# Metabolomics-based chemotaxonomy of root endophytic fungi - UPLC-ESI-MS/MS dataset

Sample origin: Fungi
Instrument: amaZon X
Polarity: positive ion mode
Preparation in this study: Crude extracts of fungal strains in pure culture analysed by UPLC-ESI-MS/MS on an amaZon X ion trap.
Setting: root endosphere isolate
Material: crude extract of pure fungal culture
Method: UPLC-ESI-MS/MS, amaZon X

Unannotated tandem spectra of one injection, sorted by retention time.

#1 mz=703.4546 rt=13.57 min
615.3104[100]
575.2897[77]
463.2706[65]
685.4019[46]
684.3994[36]
616.3164[34]
576.2847[23]
502.3724[19]
686.3669[17]
573.3081[14]
557.2931[13]
683.5163[13]
475.2659[12]
558.3365[10]
459.2257[9]
464.2398[9]
446.2604[9]
597.2810[9]
667.3841[8]
503.1845[8]
461.2115[7]
487.2229[7]
445.2796[7]
335.2324[7]
435.2376[7]
389.2976[6]
515.2612[6]
517.2882[6]
391.2355[6]
585.3228[6]
504.3286[6]
263.0784[4]
617.3787[4]
457.2326[4]
545.3320[4]
533.3242[4]

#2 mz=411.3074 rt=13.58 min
391.2817[100]
353.2597[80]
392.3517[47]
393.2974[45]
285.1690[43]
269.1250[36]
267.1238[33]
284.1797[30]
283.1474[26]
394.2378[25]
323.2335[21]
339.1755[20]
229.2043[19]
309.1547[18]
354.1866[17]
373.3135[16]
227.0919[16]
271.2337[14]
321.2199[13]
173.1387[13]
341.1603[13]
187.0521[12]
159.0393[11]
190.1739[11]
374.2906[11]
311.2940[11]
287.2572[11]
213.1700[11]
265.1704[11]
215.1433[11]
377.2144[10]
381.2707[10]
251.1333[10]
363.2587[10]
241.2222[9]
189.2366[9]

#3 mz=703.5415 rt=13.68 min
575.2692[100]
573.2856[44]
447.1929[44]
503.2569[26]
576.2297[25]
657.3820[24]
615.3254[20]
685.4293[16]
617.3307[16]
463.2690[15]
577.3026[15]
557.2994[11]
448.2408[11]
391.2693[10]
574.3153[9]
504.2681[9]
616.3547[8]
559.3389[8]
684.4048[8]
475.2371[8]
686.4542[8]
558.3178[7]
701.4231[7]
543.2967[6]
561.3105[5]
578.3743[5]
618.3120[4]
487.2730[4]
655.4355[4]
407.3169[4]
435.2674[4]
335.1829[3]
515.2765[3]
464.2391[3]
658.3531[3]
445.1251[3]

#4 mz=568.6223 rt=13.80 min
551.3741[100]
552.3391[47]
553.3546[30]
327.2211[15]
371.1405[14]
549.4844[14]
550.7183[11]
357.0819[9]
313.0842[5]
550.3013[5]
524.1594[5]
283.0582[5]
537.3447[4]
523.2933[4]
439.1461[4]
463.4262[4]
329.1513[4]
311.2161[3]
328.3632[3]
284.2471[3]
309.3347[3]
533.2945[3]
359.4284[3]
524.4117[3]
437.2089[3]
523.0574[2]
455.1701[2]
509.1877[2]
511.4359[2]
269.3132[2]
510.5092[2]
534.4613[2]
285.1789[2]
535.3265[2]
291.6784[2]
379.3019[2]

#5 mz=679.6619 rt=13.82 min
549.3004[100]
577.3205[66]
423.2310[27]
550.2698[24]
578.3353[19]
531.2886[18]
447.2596[17]
435.2333[14]
559.1885[14]
519.3149[12]
532.3159[8]
677.3914[8]
661.4175[7]
645.4372[7]
405.2365[7]
504.3331[6]
662.3350[6]
503.3024[5]
547.3268[5]
491.3217[5]
551.2382[5]
662.5134[5]
424.1852[5]
263.0869[5]
560.2659[4]
436.2993[4]
477.3247[4]
476.2835[4]
421.1449[4]
223.1622[4]
661.1224[4]
660.4146[4]
448.1582[4]
365.1877[4]
377.2319[3]
393.1951[3]

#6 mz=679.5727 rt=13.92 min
577.3131[100]
549.2460[88]
677.4285[57]
578.3405[54]
447.2111[46]
491.2859[43]
661.2701[36]
550.2971[34]
531.2721[33]
435.1637[29]
505.3157[29]
559.3039[27]
645.4504[25]
215.1801[24]
448.1341[24]
423.1674[21]
291.2446[20]
549.3583[20]
465.3216[17]
532.3876[17]
430.2477[16]
489.2452[16]
663.2903[16]
421.2412[15]
635.3222[15]
409.2417[14]
615.4422[14]
660.4222[14]
381.1310[14]
659.4192[13]
433.3591[13]
427.2771[13]
405.2326[13]
395.2217[12]
397.2064[12]
283.2633[12]

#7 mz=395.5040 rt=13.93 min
377.2943[100]
311.2122[52]
293.2094[20]
251.1697[16]
269.2010[15]
378.2912[14]
325.2454[10]
307.1543[10]
376.2333[7]
312.1945[7]
241.1518[6]
227.1200[6]
253.1937[5]
335.1346[5]
185.1676[4]
283.1506[4]
215.0868[4]
229.1386[4]
337.2219[4]
297.1215[4]
237.1122[4]
270.2701[3]
159.1089[3]
298.1954[3]
197.0556[3]
255.0976[3]
195.0647[3]
349.1476[3]
271.2657[3]
213.1175[3]
161.1452[3]
201.1697[3]
295.1101[3]
339.3032[3]
223.0694[2]
321.2747[2]

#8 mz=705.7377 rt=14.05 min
575.2703[100]
577.3090[93]
617.3346[72]
578.2908[53]
463.1878[51]
618.3284[40]
519.3694[34]
576.3516[32]
687.4048[32]
559.2868[26]
423.1813[19]
435.1746[18]
557.2911[17]
688.4767[14]
464.2589[14]
503.0929[13]
504.4233[13]
391.1821[13]
405.2658[11]
393.2534[10]
407.1791[10]
335.1678[10]
703.4147[9]
565.2908[9]
424.2093[8]
619.2864[8]
351.1826[8]
579.2717[8]
536.3655[8]
447.2720[7]
520.3242[7]
337.2154[6]
446.1740[6]
336.2040[6]
279.1564[6]
283.1226[6]

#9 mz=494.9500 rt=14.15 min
270.3189[100]
477.3626[44]
271.3329[14]
478.3993[13]
381.2953[9]
479.3274[8]
283.0884[8]
383.3487[5]
239.1470[4]
476.5566[3]
298.3454[2]
413.3239[2]

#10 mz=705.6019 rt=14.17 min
577.2739[100]
575.3114[38]
617.3532[36]
578.2747[32]
447.2061[30]
687.3563[25]
703.4384[21]
694.9463[18]
463.3343[18]
576.2958[17]
559.3253[15]
519.3152[13]
695.7280[11]
557.3217[11]
445.1400[10]
686.4200[9]
464.1866[9]
545.2792[9]
685.3989[8]
574.2839[8]
667.4470[8]
221.0984[8]
283.2415[8]
618.2291[7]
533.4272[7]
615.3010[7]
546.4496[7]
695.2657[7]
587.3668[6]
599.3087[6]
688.3286[6]
573.3717[6]
411.2219[6]
531.2167[6]
505.2472[6]
560.1423[5]

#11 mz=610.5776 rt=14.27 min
355.0355[100]
356.0367[28]
268.9580[12]
357.0273[12]
284.9695[9]
269.9578[5]
270.9432[3]
285.9958[2]
371.0528[2]

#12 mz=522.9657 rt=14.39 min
298.3690[100]
270.3361[88]
299.3368[18]
271.2005[9]
300.1758[4]
268.2989[4]
269.2371[2]
282.2096[2]

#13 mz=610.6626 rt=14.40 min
355.0243[100]
356.0312[28]
356.9761[14]
268.9438[11]
284.9660[10]
269.9124[4]
285.9544[3]
286.9661[3]
414.9778[2]
270.9315[2]

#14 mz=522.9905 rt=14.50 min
298.3436[100]
270.3116[93]
299.3729[20]
505.2944[10]
504.1095[8]
507.3191[7]
506.3581[5]
409.2643[4]
269.1318[4]
411.2615[3]
419.1784[3]
465.3462[3]
503.2764[3]
461.2930[3]
369.0221[2]
460.3969[2]
393.4027[2]
153.8655[2]
505.4680[2]
477.3047[2]

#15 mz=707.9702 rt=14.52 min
577.3064[100]
578.2804[38]
559.3465[28]
447.2658[13]
560.3225[10]
663.3644[9]
607.2644[8]
579.3458[7]
448.2240[5]
435.2513[5]
689.4462[5]
283.3087[4]
337.2516[3]
421.1626[3]
561.3174[3]
673.4068[2]
519.3586[2]
463.2314[2]

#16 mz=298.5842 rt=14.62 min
279.9332[100]
253.1164[74]
282.0845[61]
279.0307[55]
239.0745[46]
180.1768[45]
254.2266[42]
255.1494[40]
250.7717[39]
191.1451[37]
225.1781[33]
254.7110[33]
138.1470[28]
194.1155[27]
195.1172[24]
252.0215[19]
187.0840[17]
203.1787[17]
181.9587[17]
283.1769[14]
279.2790[14]
111.0729[13]
172.8329[13]
252.7717[12]
198.9594[12]
280.1437[10]
237.1116[10]
184.2082[10]
281.2701[8]
184.8651[7]
169.0794[6]
235.2388[5]

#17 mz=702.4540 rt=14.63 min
429.0157[100]
430.0161[31]
445.0573[30]
355.0484[28]
371.0747[17]
446.0489[11]
493.3530[8]
356.0828[8]
268.9550[7]
372.1464[7]
284.9388[6]
666.7985[5]
223.0795[5]
666.9910[5]
299.0220[4]
267.0009[4]
667.3229[4]
503.2567[4]
428.5043[3]
665.9691[3]
265.0916[3]
617.2822[3]
444.4234[3]
692.5535[3]
428.2071[3]
649.6851[3]
300.1259[3]
650.7735[3]
446.7141[3]
224.0848[3]
666.5587[3]
683.4449[3]
325.9280[3]
358.9328[3]
370.7103[2]
573.3352[2]

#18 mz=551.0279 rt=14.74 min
298.3597[100]
535.3476[59]
299.3633[10]
283.1510[5]
296.3104[3]
534.8992[3]
341.2043[3]

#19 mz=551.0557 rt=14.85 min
298.3682[100]
535.3468[51]
299.3646[13]
533.3221[5]
296.2650[4]
377.3643[3]
283.1680[3]
300.3553[3]
531.2482[3]
341.0778[2]
307.1533[2]
357.2734[2]
505.4137[2]
394.3042[2]

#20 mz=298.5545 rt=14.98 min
279.1673[100]
280.1180[83]
233.2942[81]
235.0591[45]
111.0844[43]
180.1432[39]
195.1638[39]
200.1465[39]
263.1627[35]
261.2096[34]
282.1664[32]
253.2537[28]
199.1467[26]
271.1469[26]
235.2113[26]
175.1158[24]
150.0220[24]
217.0211[21]
183.9896[20]
280.3418[19]
214.2093[19]
252.0399[19]
133.1152[19]
237.2078[19]
147.1165[18]
184.2159[18]
268.2712[16]
172.9594[16]
252.9987[15]
266.1464[14]
125.0028[13]
146.8174[13]
235.9588[12]
270.2454[10]
236.9592[9]
250.8346[8]

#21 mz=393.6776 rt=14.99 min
377.3004[100]
375.2689[77]
266.1531[23]
291.1714[22]
311.1749[21]
195.0638[18]
293.2250[18]
269.1394[17]
199.1212[16]
348.2954[15]
239.0507[15]
267.1357[14]
213.0986[14]
251.1039[14]
309.1607[13]
268.1199[13]
376.3281[13]
335.0398[12]
335.2292[11]
211.0472[11]
225.0911[11]
252.0041[10]
131.1191[10]
171.0791[9]
302.1815[9]
297.2338[9]
228.1250[8]
229.1727[8]
193.0419[8]
310.1554[8]
323.2646[8]
196.0475[8]
295.1661[7]
343.4048[7]
223.1800[7]
169.1009[7]

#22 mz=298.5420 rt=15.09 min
280.0362[100]
279.1261[57]
268.2104[30]
180.1337[27]
277.0222[27]
281.3015[22]
243.1785[18]
269.0531[16]
186.8651[16]
183.0223[12]
155.0531[11]
143.1389[11]
251.0841[9]
101.0531[9]
147.0210[9]
158.1411[8]
254.1156[8]
279.7013[8]
172.8757[7]
149.1462[6]
195.0519[6]
184.1139[6]
171.1771[5]
201.1138[5]
146.1160[4]
263.3016[4]
184.7993[4]
203.1458[4]
175.0489[3]
133.1111[3]

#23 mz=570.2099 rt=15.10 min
371.1981[100]
553.3047[77]
313.1810[72]
554.3033[22]
271.0925[18]
551.3075[17]
552.3264[17]
560.7253[15]
255.1505[14]
372.2190[14]
553.4476[11]
550.4147[9]
327.1765[9]
561.2451[9]
312.3045[9]
560.5018[8]
283.1651[8]
509.2886[6]
265.1150[6]
315.2389[6]
311.1656[6]
470.2327[5]
425.2590[5]
177.0431[5]
331.2406[4]
314.2482[4]
414.4407[4]
309.1425[4]
256.0931[4]
505.1471[4]
523.1979[3]
471.2389[3]
314.7104[3]
199.0407[3]
321.1706[3]
227.2585[3]

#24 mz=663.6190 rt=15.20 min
607.3235[100]
551.2763[79]
552.2954[29]
608.2755[25]
495.2499[25]
283.2508[21]
496.2476[16]
284.3067[7]
489.3976[6]
553.2670[4]
432.3060[4]
575.3804[3]
255.2812[3]
431.3254[3]
433.3355[2]
269.2532[2]
405.1688[2]
560.3795[2]
645.3735[2]

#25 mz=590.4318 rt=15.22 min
323.2902[100]
573.3006[58]
574.2642[26]
255.2082[17]
324.2654[17]
283.3113[15]
571.3285[9]
572.3385[7]
572.5423[4]
574.9993[3]
389.0235[3]
291.2154[3]
571.9962[3]
501.3522[2]
256.1843[2]
227.1615[2]
199.1702[2]
284.3383[2]
445.3144[2]

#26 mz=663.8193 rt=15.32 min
607.3267[100]
551.3243[78]
552.2725[34]
608.2852[29]
495.2839[26]
496.2824[14]
553.2678[6]
497.2851[4]
609.3743[2]

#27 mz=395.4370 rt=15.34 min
268.1986[100]
311.2024[79]
377.3013[77]
269.1803[66]
251.1886[33]
293.1766[25]
335.2486[23]
378.2809[23]
267.1813[22]
312.1899[16]
307.2309[15]
211.1339[14]
375.2752[13]
270.1623[11]
297.2049[10]
309.1924[10]
253.1932[10]
199.1742[10]
283.1990[9]
213.1772[9]
325.1872[9]
271.1307[9]
252.2018[8]
241.1733[8]
337.2838[8]
265.2365[8]
227.1744[7]
294.1728[7]
336.2853[6]
134.1393[6]
237.1473[5]
223.1570[5]
225.2346[5]
291.1978[5]
171.0802[5]
323.1328[5]

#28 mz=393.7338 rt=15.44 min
268.1519[100]
269.1552[42]
267.1766[29]
335.2604[13]
270.1729[10]
199.1335[8]
211.1490[8]
251.1681[8]
377.2692[7]
311.1736[6]
375.2915[6]
241.1716[6]
309.1855[5]
293.2498[5]
227.1781[5]
283.2108[4]
213.1205[4]
173.1403[4]
291.1884[4]
323.1954[4]
223.1329[4]
265.2422[3]
171.2199[3]
235.1732[3]
225.1918[3]
253.1818[3]
201.1047[3]
336.2592[3]
237.2742[3]
297.2236[3]
252.2198[2]
307.1297[2]
376.2570[2]
212.1226[2]

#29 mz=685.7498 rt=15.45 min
666.4449[100]
668.4223[68]
429.1348[68]
559.4365[50]
559.2465[48]
549.8032[48]
667.5452[43]
579.3317[42]
666.9306[38]
671.7095[38]
430.0497[37]
495.4223[30]
677.1935[27]
669.2929[27]
622.2680[27]
315.1154[26]
327.1782[25]
429.8110[25]
357.0867[24]
650.3655[24]
375.2108[23]
515.3359[23]
254.9702[22]
610.3658[22]
683.2774[21]
355.0462[20]
531.3968[20]
356.1782[19]
217.9594[19]
631.2717[18]
665.5667[17]
594.3341[16]
616.3817[16]
397.2094[15]
581.2413[15]
393.2406[14]

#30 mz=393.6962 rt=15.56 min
268.1640[100]
269.1494[37]
267.1594[26]
377.2914[17]
335.2347[14]
251.1675[11]
311.1873[9]
293.1847[9]
199.0793[9]
211.1502[8]
283.2415[6]
375.2729[6]
225.1406[5]
309.1984[5]
270.1719[4]
197.1380[4]
215.0927[4]
241.1888[4]
323.2226[4]
253.1652[4]
213.1511[4]
291.2121[4]
249.1810[4]
209.0938[4]
239.1520[3]
336.2400[3]
195.1123[3]
201.1001[3]
265.1583[3]
223.1798[3]
185.0631[3]
307.2487[3]
227.0820[3]
173.1647[3]
181.0797[2]
263.1362[2]

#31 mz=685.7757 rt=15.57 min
429.0146[100]
668.2384[54]
668.5034[52]
666.4569[48]
473.1468[47]
616.5098[38]
382.3376[38]
667.1711[31]
429.9634[31]
355.0124[29]
667.5864[28]
428.8015[27]
465.0857[26]
405.1967[26]
430.9655[24]
424.3666[22]
598.2766[22]
484.8030[22]
535.4912[21]
656.3656[21]
556.3033[21]
541.3685[20]
515.3744[20]
566.9304[19]
359.0218[19]
580.3342[19]
517.2718[18]
561.4905[18]
450.3292[18]
517.8656[18]
455.2405[18]
467.5195[16]
308.3030[16]
481.1162[16]
532.1783[15]
223.2408[14]

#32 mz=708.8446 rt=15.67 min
663.4028[100]
664.3863[37]
607.3420[31]
608.3258[22]
552.2717[4]
551.3782[3]
689.3480[3]
609.2934[3]
323.2997[2]

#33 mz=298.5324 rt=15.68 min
281.1111[100]
180.0663[47]
211.2094[25]
241.2720[21]
280.1490[17]
125.0532[17]
209.2092[17]
213.1460[17]
168.0532[16]
251.0845[14]
254.0944[14]
269.2402[12]
219.1663[12]
198.8033[12]
253.1512[12]
282.1142[11]
263.9279[11]
212.1031[11]
139.1780[11]
159.0825[9]
252.8652[8]
171.0203[8]
279.0601[8]
279.9659[7]
279.7455[7]
254.2769[6]
113.1452[5]
278.1461[4]

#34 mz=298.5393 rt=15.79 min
279.7109[100]
280.1260[79]
279.2077[35]
254.1503[34]
180.1633[30]
199.0844[30]
268.2932[26]
155.1156[24]
236.9279[22]
127.0002[22]
171.1464[20]
253.1365[20]
111.1061[19]
251.1469[19]
123.1158[17]
243.3026[17]
251.9905[16]
270.2119[14]
233.0532[13]
219.9306[13]
213.9911[13]
195.0114[12]
186.9593[12]
257.9278[12]
227.1455[7]
212.1765[7]
121.0480[2]
260.1729[2]

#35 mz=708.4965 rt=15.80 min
663.3749[100]
607.3371[37]
664.3611[33]
323.2750[17]
689.2943[16]
608.3331[15]
690.3937[8]
552.3210[7]
377.3484[6]
324.2900[6]
551.3098[6]
688.5498[4]
608.0164[3]
363.3370[2]
233.1434[2]
689.7438[2]

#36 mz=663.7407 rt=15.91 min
607.3163[100]
551.2679[67]
552.2864[34]
608.3323[27]
495.2135[18]
496.2466[17]
553.2766[5]
609.3978[4]
497.3099[2]
543.3931[2]

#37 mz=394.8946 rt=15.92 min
377.2641[100]
268.1604[30]
311.1985[27]
378.2990[24]
269.1864[19]
293.1552[13]
376.8811[11]
251.1655[10]
335.2404[7]
199.0773[7]
307.2556[6]
195.1257[6]
241.1413[6]
376.2856[6]
283.1676[5]
267.1161[5]
325.2767[4]
155.1747[4]
375.2059[4]
209.1272[4]
211.1285[4]
183.1422[3]
173.1752[3]
239.1622[3]
308.2148[3]
227.1302[3]
271.2057[3]
252.1281[3]
223.1357[3]
217.1880[3]
309.2070[3]
196.0432[2]
311.9598[2]
294.1924[2]
257.1302[2]
191.1300[2]

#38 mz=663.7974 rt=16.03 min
607.2800[100]
551.2858[81]
552.2628[35]
608.2682[28]
495.2353[20]
496.2512[19]
497.3199[5]
543.3307[4]
553.3616[3]
609.2351[3]
645.0955[2]
283.2027[2]
297.3254[2]

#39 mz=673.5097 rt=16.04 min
543.3458[100]
655.4435[71]
544.3438[65]
585.3378[44]
335.1561[23]
656.4199[23]
542.3599[15]
561.3862[14]
586.3423[12]
601.4578[12]
375.2519[12]
654.2512[12]
449.1931[12]
545.2938[11]
391.1688[11]
560.3679[10]
504.3318[10]
562.4423[8]
393.2464[8]
319.2082[8]
337.2205[8]
517.3078[8]
532.3448[7]
475.2687[7]
489.2824[7]
637.3886[7]
281.2649[6]
435.2867[6]
519.4476[6]
430.2389[6]
559.3375[5]
457.3475[5]
503.3358[5]
491.2954[5]
485.4184[4]
431.2874[4]

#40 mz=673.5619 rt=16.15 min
544.3994[100]
655.4575[65]
585.3602[61]
543.3820[46]
561.4070[39]
656.4870[29]
545.4119[26]
335.1837[19]
586.3668[16]
391.2211[15]
504.3215[12]
562.3949[8]
503.4138[8]
555.3667[7]
617.4307[7]
533.3088[6]
584.2935[6]
521.3146[5]
420.2736[5]
657.4170[5]
573.2966[4]
459.2231[4]
336.3111[3]
263.0919[3]
654.3986[3]
377.2254[3]
574.3677[3]
637.4039[3]
559.3596[3]
534.3362[3]
337.1636[3]
542.3784[3]
319.2415[3]
421.3241[3]
489.2719[3]
447.3821[3]
